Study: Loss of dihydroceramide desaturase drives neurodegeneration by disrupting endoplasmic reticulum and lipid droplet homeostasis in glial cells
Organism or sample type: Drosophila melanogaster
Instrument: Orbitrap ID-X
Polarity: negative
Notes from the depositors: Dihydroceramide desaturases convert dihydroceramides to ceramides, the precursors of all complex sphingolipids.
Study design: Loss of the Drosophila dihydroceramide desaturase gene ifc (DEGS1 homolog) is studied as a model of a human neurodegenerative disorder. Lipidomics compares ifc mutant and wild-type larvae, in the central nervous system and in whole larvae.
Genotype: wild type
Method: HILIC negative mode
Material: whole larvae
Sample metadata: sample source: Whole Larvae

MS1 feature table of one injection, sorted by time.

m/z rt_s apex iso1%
137.941 153 9.2e4 -
95.980 153 4.6e4 -
130.087 153 3.8e4 -
129.092 153 3.1e4 -
157.052 153 2.9e4 -
98.967 154 2.9e4 -
137.024 154 2.7e4 -
158.119 154 2.1e4 -
354.119 154 2.0e4 -
208.935 154 1.9e4 -
438.059 154 1.5e4 -
170.024 154 1.2e4 -
112.052 154 6.3e4 -
143.108 155 8.6e4 -
436.061 155 1.4e4 24
208.029 155 1.4e4 -
96.977 156 3.4e4 -
237.092 156 3.0e4 -
159.031 156 1.5e4 -
96.970 156 9.7e4 -
358.140 156 1.2e4 23
95.980 158 5.1e4 -
141.021 158 2.9e4 -
97.041 158 3.6e4 -
157.052 158 2.7e4 -
217.083 158 2.0e4 16
330.919 158 1.3e4 -
194.082 159 6.8e4 12
231.007 159 1.5e4 -
112.986 159 2.7e4 -
322.988 159 1.5e4 -
135.030 160 1.8e4 -
98.967 160 5.0e4 -
157.052 160 3.2e4 11
99.009 160 2.6e4 -
196.065 160 1.7e4 -
324.986 161 1.3e4 -
110.025 161 6.6e4 -
88.040 162 7.1e4 -
135.045 162 1.4e4 -
